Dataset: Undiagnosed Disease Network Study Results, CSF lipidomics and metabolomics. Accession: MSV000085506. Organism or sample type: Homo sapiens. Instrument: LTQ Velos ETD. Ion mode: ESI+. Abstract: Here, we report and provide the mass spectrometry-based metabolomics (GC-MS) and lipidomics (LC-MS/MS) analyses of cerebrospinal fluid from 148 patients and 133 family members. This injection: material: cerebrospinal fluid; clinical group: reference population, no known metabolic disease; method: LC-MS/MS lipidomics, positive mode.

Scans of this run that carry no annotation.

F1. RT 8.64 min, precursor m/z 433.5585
mz,intensity
114.067,4
133.083,100

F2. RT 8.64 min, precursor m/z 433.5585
mz,intensity
114.140,4
133.079,100
415.121,4
415.732,13

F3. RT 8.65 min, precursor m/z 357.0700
mz,intensity
266.988,33
267.977,55
268.949,100
269.984,5
271.081,7
285.070,8
285.979,13
287.001,28
339.361,9
341.147,11

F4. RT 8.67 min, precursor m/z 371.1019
mz,intensity
146.093,8
149.046,6
267.000,62
268.979,5
281.052,11
285.011,100
299.062,7
339.039,4
355.071,87

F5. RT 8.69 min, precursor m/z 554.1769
mz,intensity
223.092,3
355.174,3
371.037,100
469.317,3
493.688,12
494.447,4
519.225,11
535.651,10
536.680,6
537.313,37
545.961,4

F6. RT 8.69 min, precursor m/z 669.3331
mz,intensity
181.027,21
189.032,4
245.095,9
283.111,13
313.122,34
314.125,4
369.184,100
370.188,15
501.147,4
557.209,52
558.212,11
613.272,86
614.276,21
669.335,37

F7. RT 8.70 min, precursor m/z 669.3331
mz,intensity
369.390,13
557.377,13
612.759,5
613.399,100
669.339,3

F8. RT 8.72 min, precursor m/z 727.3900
mz,intensity
337.228,7
427.204,9
435.051,7
509.543,7
629.320,11
642.376,8
667.294,19
668.261,14
669.436,100
671.456,41
683.106,13
709.510,23
710.485,8
711.421,8

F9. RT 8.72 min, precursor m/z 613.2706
mz,intensity
181.027,8
189.032,6
227.048,6
245.095,9
283.110,13
313.121,100
369.184,27
501.146,8
557.208,68
613.271,25

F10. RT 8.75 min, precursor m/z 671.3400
mz,intensity
181.027,25
283.110,11
313.121,26
314.125,25
369.184,67
370.187,94
371.190,35
557.208,15
558.212,59
559.214,35
613.270,12
614.275,100
615.277,77
671.340,41

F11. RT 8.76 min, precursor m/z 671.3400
mz,intensity
369.306,6
370.312,8
558.331,9
613.806,35
614.442,100
615.132,31

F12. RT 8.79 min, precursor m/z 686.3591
mz,intensity
496.445,5
596.622,5
601.335,5
609.559,9
626.087,13
627.413,16
628.415,7
641.549,7
643.279,15
651.511,5
655.638,6
667.406,5
668.554,21
669.540,100

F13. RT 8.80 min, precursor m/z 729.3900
mz,intensity
267.053,6
610.596,3
613.271,9
614.347,14
639.463,4
669.380,38
670.377,65
671.470,100
673.222,6
693.409,5
710.542,3
711.589,21
712.648,8
729.396,65

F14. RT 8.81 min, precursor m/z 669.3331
mz,intensity
181.027,20
189.032,3
227.048,3
245.095,8
283.110,12
313.121,33
369.184,100
383.200,4
501.146,4
557.208,56
613.271,90
669.334,38

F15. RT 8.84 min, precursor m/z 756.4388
mz,intensity
538.236,11
613.311,17
669.335,100
671.326,11
693.665,11
696.246,18
697.447,13
698.381,15
699.323,8
713.503,19
721.423,8
724.620,8
738.437,19
739.552,12

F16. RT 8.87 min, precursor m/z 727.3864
mz,intensity
331.089,23
383.423,14
396.114,16
497.359,34
563.444,22
569.250,14
623.381,26
650.577,26
667.439,35
669.396,100
671.425,17
709.410,40
711.266,38
715.832,15

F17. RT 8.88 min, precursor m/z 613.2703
mz,intensity
181.027,7
189.032,4
227.047,5
245.094,8
283.110,12
313.121,100
369.184,29
501.145,8
557.207,80
613.271,36

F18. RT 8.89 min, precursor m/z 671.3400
mz,intensity
181.027,22
284.113,8
313.121,19
314.124,21
315.127,10
369.184,50
370.187,75
371.190,40
557.209,10
558.212,38
559.214,44
614.274,57
615.277,100
671.338,52

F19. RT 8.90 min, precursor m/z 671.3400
mz,intensity
369.177,3
370.173,5
558.206,4
559.188,6
613.255,7
614.347,63
615.243,100
615.970,3
654.455,3

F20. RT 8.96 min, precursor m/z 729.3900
mz,intensity
313.298,13
643.999,35
645.087,14
647.120,14
668.306,17
669.363,62
670.375,47
671.342,86
684.459,12
693.616,26
697.649,27
710.680,32
711.520,100
712.575,50

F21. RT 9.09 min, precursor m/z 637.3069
mz,intensity
165.032,14
241.064,8
297.126,12
337.025,8
353.189,100
393.088,20
469.117,6
525.174,37
525.237,17
581.232,83
581.297,59

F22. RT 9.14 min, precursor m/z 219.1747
mz,intensity
83.097,4
105.140,5
119.113,5
149.043,4
159.103,3
161.122,7
175.107,6
178.047,9
201.138,48
202.219,5
203.167,100

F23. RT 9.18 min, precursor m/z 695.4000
mz,intensity
353.189,5
581.280,16
637.344,100
695.396,64

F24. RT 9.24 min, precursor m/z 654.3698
mz,intensity
184.038,3
569.181,6
594.482,7
596.317,5
597.383,3
598.361,7
599.364,3
636.496,10
637.373,100

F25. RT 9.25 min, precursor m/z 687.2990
mz,intensity
198.993,22
239.047,3
331.087,28
387.150,72
519.112,17
575.175,85
631.237,100
687.301,23

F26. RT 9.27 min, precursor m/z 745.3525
mz,intensity
461.156,11
483.352,10
545.628,13
651.206,20
659.523,24
685.379,28
686.800,12
687.608,16
696.508,10
701.557,17
702.652,78
727.564,100
728.562,70
736.861,17

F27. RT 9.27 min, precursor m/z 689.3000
mz,intensity
198.993,7
200.990,17
331.087,5
333.084,21
387.150,12
388.154,15
389.147,57
521.109,14
575.176,5
576.178,20
577.172,79
632.241,26
633.235,100
689.299,23

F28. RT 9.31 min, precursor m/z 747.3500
mz,intensity
529.621,9
618.382,10
632.299,11
641.904,10
662.374,10
685.928,11
687.393,43
688.353,11
703.523,10
715.464,11
729.541,57
730.426,100
734.398,12
739.049,20

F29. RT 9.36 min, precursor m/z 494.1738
mz,intensity
181.076,14
283.178,11
406.301,13
409.192,14
434.349,17
435.275,21
436.272,20
445.125,66
452.255,10
458.389,11
459.216,9
475.350,45
476.441,70
477.356,100

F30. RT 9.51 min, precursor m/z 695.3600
mz,intensity
184.107,100
185.094,18
365.079,21
467.435,24
515.262,20
591.231,21
610.496,24
621.557,25
635.402,46
637.271,54
639.361,24
659.292,34
663.353,46
677.602,57

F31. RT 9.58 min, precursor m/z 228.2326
mz,intensity
116.146,3
137.071,3
169.095,5
170.198,6
175.160,30
186.202,3
193.153,97
210.147,21
211.178,100

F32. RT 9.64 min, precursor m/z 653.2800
mz,intensity
329.098,10
369.184,4
385.161,4
409.065,8
541.159,37
597.222,100
653.284,69

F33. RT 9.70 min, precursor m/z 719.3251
mz,intensity
189.032,10
241.063,12
245.095,21
363.113,5
419.176,100

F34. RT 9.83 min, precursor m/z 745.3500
mz,intensity
313.310,5
687.259,78
726.470,4
727.545,100
728.506,63

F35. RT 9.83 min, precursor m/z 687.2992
mz,intensity
198.993,42
331.088,45
332.092,6
387.151,97
388.155,16
389.148,10
519.114,23
575.177,100
576.180,23
577.174,12
631.239,100
632.243,27
633.238,12
687.303,18

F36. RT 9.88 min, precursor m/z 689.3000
mz,intensity
198.993,7
200.990,17
331.087,5
333.085,21
387.151,11
388.154,15
389.148,60
521.110,13
575.176,5
576.179,19
577.173,76
632.241,23
633.236,100
689.300,24

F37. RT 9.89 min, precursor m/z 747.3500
mz,intensity
687.460,23
688.387,52
689.350,100
729.610,3
739.180,5

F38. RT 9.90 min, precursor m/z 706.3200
mz,intensity
120.081,6
142.907,8
154.112,10
333.082,12
389.147,31
412.698,7
414.183,7
448.680,7
492.413,8
521.095,7
577.172,46
587.143,7
633.236,100
689.302,50

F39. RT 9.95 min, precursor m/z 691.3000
mz,intensity
200.990,27
333.084,19
334.088,18
389.147,43
390.151,57
391.153,22
522.113,14
577.172,22
578.175,78
579.178,53
633.234,14
634.238,100
635.240,84
691.304,25

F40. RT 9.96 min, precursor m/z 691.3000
mz,intensity
578.214,5
633.550,21
634.340,100
635.174,52

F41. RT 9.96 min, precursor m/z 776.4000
mz,intensity
586.362,3
687.357,19
688.224,4
689.311,100

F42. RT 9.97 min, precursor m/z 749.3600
mz,intensity
689.231,60
690.291,100
691.356,23
740.091,4

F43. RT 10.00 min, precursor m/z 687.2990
mz,intensity
198.993,19
331.087,23
387.150,65
519.112,14
575.175,77
631.237,100
687.301,24

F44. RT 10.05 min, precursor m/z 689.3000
mz,intensity
198.993,7
200.990,17
332.090,5
333.084,20
387.150,10
388.154,13
389.147,61
521.109,14
575.175,5
576.178,19
577.172,76
632.240,22
633.235,100
689.299,22

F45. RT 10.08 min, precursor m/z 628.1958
mz,intensity
207.221,8
223.096,56
240.973,5
297.032,5
355.205,9
371.082,100
389.181,5
415.379,4
445.221,20
543.408,4
551.463,4
591.737,5
593.112,41
611.326,22

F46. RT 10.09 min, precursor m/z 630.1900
mz,intensity
206.963,18
223.031,17
357.023,11
371.110,40
372.095,23
373.123,100
387.380,12
445.152,14
447.245,35
507.482,10
575.193,20
595.146,85
611.698,24
612.492,30

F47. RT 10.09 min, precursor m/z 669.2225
mz,intensity
369.229,5
551.293,3
557.273,6
581.339,6
609.231,6
611.262,5
613.302,100
623.370,4
626.635,5
634.416,4
637.502,3
651.065,10
652.082,10
658.120,3

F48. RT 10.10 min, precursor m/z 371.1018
mz,intensity
149.045,7
267.000,60
268.979,4
281.052,10
285.011,100
299.062,5
339.040,4
355.071,81

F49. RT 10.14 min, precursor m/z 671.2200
mz,intensity
370.849,57
449.032,50
541.199,63
549.340,45
581.553,53
597.446,51
611.367,99
613.174,75
615.337,100
627.202,90
639.406,73
652.843,91
653.597,69
654.620,100

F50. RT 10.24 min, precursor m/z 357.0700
mz,intensity
239.037,4
265.300,5
267.002,29
268.028,31
269.011,100
271.041,7
285.009,12
286.001,5
286.947,22
296.959,8
321.339,6
339.266,14
340.236,6
341.067,7

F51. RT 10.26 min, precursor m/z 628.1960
mz,intensity
223.029,100
240.997,8
355.104,17
371.092,82
389.102,14
415.260,18
429.288,8
445.216,41
529.897,9
543.424,8
584.791,11
592.998,68
610.503,48
611.328,45

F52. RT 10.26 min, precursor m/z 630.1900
mz,intensity
225.069,44
240.808,34
305.159,39
371.144,45
372.238,60
373.180,100
566.969,38
569.679,42
570.573,46
572.267,65
595.278,87
611.830,33
612.588,85
613.595,51

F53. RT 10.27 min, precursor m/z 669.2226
mz,intensity
369.122,8
549.455,8
581.361,13
583.805,13
595.416,8
609.273,16
610.528,8
611.290,13
613.305,100
625.150,8
633.099,7
637.357,8
651.027,17
651.834,10

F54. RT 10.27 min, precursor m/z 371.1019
mz,intensity
149.046,6
267.000,65
268.978,4
281.052,11
285.011,100
299.062,6
310.311,6
339.039,4
355.071,89

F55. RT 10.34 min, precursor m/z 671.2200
mz,intensity
541.263,11
583.342,13
595.324,17
611.147,24
613.323,19
615.317,25
626.871,10
635.394,10
636.444,16
639.314,11
652.908,24
653.606,100
654.458,71
662.438,20

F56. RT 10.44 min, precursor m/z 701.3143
mz,intensity
198.993,27
239.048,3
331.087,30
387.150,82
505.096,23
533.127,10
561.159,100
589.190,58
617.221,59
645.252,93
673.284,9
701.315,25

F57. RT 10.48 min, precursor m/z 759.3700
mz,intensity
219.175,22
387.150,19
415.031,4
530.581,9
579.208,12
589.190,7
617.219,7
635.272,7
645.252,59
673.284,6
701.314,100
702.324,5
703.260,4
759.359,13

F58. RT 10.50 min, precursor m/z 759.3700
mz,intensity
691.346,4
699.245,4
700.820,9
701.427,100
703.278,5
740.824,3
741.492,6

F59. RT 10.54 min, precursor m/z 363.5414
mz,intensity
90.126,97
116.053,100
133.087,71
139.889,55
153.132,52
169.127,47
174.046,49
178.796,56
207.034,53
214.084,52
321.154,49
336.992,62
356.235,61

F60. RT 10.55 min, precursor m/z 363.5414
mz,intensity
132.989,20
149.065,36
191.164,15
195.107,48
247.055,100
276.235,15
301.281,18
303.206,54
305.170,48
307.149,34
317.268,19
319.178,21
321.215,17
327.213,14

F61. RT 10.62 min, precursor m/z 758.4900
mz,intensity
281.118,19
374.167,31
502.805,20
505.261,100
698.588,58
699.810,39
700.688,29
701.381,19
702.482,16
714.580,16
726.442,16
740.787,31
741.641,39
749.853,10

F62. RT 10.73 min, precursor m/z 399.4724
mz,intensity
115.073,100
199.073,18
213.055,20
267.120,5
296.298,4
311.295,94
381.323,4

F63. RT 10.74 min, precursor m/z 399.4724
mz,intensity
115.049,4
299.110,16
311.302,100
358.426,28
381.312,4

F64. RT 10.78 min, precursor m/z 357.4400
mz,intensity
356.350,1
356.435,13
357.148,6
357.348,1
357.441,100

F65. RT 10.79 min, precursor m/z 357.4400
mz,intensity
137.047,10
171.100,10
211.243,10
225.158,11
253.242,9
255.240,17
265.292,13
267.099,9
269.144,25
283.205,11
296.942,21
311.268,19
339.187,100
340.122,13

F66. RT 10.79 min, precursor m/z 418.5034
mz,intensity
98.975,4
116.053,15
172.116,9
357.441,12
376.457,100
377.460,24

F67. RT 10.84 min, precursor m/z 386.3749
mz,intensity
129.039,9
203.240,8
255.209,18
256.163,8
282.130,8
310.380,10
326.241,20
327.241,18
331.156,18
341.359,10
351.360,16
368.153,50
369.122,100
370.042,13

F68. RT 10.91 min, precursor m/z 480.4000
mz,intensity
98.097,25
159.081,31
160.085,19
161.097,7
176.108,11
191.108,100
192.111,73
218.155,38
219.158,36
250.181,51
251.185,59
268.192,37
269.195,45
480.398,47

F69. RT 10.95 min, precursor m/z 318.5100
mz,intensity
139.178,22
150.198,65
175.050,100
182.217,31
301.310,33

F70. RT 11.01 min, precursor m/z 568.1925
mz,intensity
147.067,11
147.891,6
149.046,12
223.064,35
237.080,77
249.975,6
267.001,10
281.052,59
285.011,19
299.062,37
341.018,8
355.071,100
371.100,7
415.036,10

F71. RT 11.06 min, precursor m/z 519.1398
mz,intensity
107.049,9
147.066,18
149.045,56
179.108,7
221.085,16
223.066,5
234.051,5
281.052,100
299.063,57
326.966,15
341.019,11
344.977,18
359.030,9
415.038,17

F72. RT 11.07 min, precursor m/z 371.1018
mz,intensity
149.045,6
267.000,61
268.979,4
281.052,10
285.010,100
299.063,6
339.040,4
355.071,79

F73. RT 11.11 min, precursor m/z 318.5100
mz,intensity
74.076,38
124.161,100
137.129,17
142.146,38
144.169,37
150.123,33
198.249,60
242.290,18
301.173,39

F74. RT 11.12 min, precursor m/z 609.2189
mz,intensity
323.216,79
324.188,100
325.275,18
487.417,8
509.231,6
524.140,6
535.152,8
549.292,27
551.262,27
565.321,8
573.582,6
590.506,14
591.413,40
592.341,11

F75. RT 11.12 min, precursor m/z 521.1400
mz,intensity
281.047,20
282.045,8
283.029,29
298.943,6
301.110,7
503.204,4
504.424,11
505.072,100

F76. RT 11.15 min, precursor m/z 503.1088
mz,intensity
147.066,31
149.045,95
167.056,9
205.149,9
221.085,30
239.096,7
281.052,100
299.063,57
326.967,30
341.019,26
344.978,35
359.030,16
415.038,49

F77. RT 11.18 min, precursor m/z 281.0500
mz,intensity
139.111,7
168.104,13
193.195,16
195.089,6
206.109,11
207.118,32
221.157,24
222.952,19
235.198,18
245.133,17
253.150,10
262.099,8
263.182,100
264.182,12

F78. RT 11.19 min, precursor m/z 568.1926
mz,intensity
133.086,9
149.046,7
237.079,25
246.277,8
277.177,8
278.831,7
281.051,12
299.063,13
311.295,62
312.299,100
313.302,23
355.070,26
475.797,7
500.171,7

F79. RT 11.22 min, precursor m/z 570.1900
mz,intensity
371.151,16
372.068,9
373.084,32
485.240,3
507.176,4
510.423,3
511.433,3
512.087,5
520.502,16
521.138,100
551.620,6
552.494,20
553.423,52

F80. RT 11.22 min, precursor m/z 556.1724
mz,intensity
127.148,4
133.086,11
186.233,4
207.033,12
223.064,100
225.043,32
266.999,11
281.052,98
285.010,14
297.083,13
299.061,49
355.071,75
371.107,5
408.899,4

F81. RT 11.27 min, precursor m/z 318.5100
mz,intensity
98.985,5
111.107,100
140.105,10
143.133,29
149.135,7
157.078,14
165.210,6
207.263,20
234.280,11
244.264,6
255.173,35
298.840,5
300.215,16
301.132,24

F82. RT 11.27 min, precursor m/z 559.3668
mz,intensity
224.147,14
353.338,17
373.098,17
374.053,38
429.244,27
447.235,15
499.300,47
501.108,37
503.274,22
523.520,33
540.564,26
541.443,100
542.427,76
550.289,17

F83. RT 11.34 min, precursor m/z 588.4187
mz,intensity
197.131,20
367.219,21
493.096,21
501.397,46
503.300,32
528.535,30
530.374,51
531.515,24
552.172,27
553.354,59
569.544,34
570.405,100
571.402,61
578.993,23

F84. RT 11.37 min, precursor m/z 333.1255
mz,intensity
277.063,100
333.126,85

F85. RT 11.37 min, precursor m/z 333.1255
mz,intensity
277.037,100
315.297,4

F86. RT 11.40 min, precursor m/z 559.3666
mz,intensity
488.503,4
499.224,9
503.221,100
504.354,5
541.440,14
542.412,5

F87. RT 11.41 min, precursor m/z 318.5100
mz,intensity
107.148,25
115.150,27
123.110,25
136.172,33
157.203,52
179.104,31
198.251,27
206.138,27
232.945,50
300.086,44
301.114,100

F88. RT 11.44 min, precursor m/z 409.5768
mz,intensity
108.120,7
109.101,100
121.101,5
138.081,57
153.116,11
348.677,7
378.206,6

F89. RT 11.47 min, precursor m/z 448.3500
mz,intensity
141.168,88
142.178,32
289.015,59
290.174,100
307.229,24
308.190,39
318.118,15
388.351,12
390.146,15
413.008,24
430.206,27
431.195,54
432.089,14
439.766,18

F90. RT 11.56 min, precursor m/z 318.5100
mz,intensity
93.093,6
95.108,100
108.124,11
115.066,5
132.907,7
139.184,6
153.151,5
159.175,20
161.103,6
207.182,45
260.202,6
270.873,8
300.216,25
301.243,33

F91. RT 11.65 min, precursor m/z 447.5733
mz,intensity
104.071,9
128.082,9
147.099,100
148.103,9
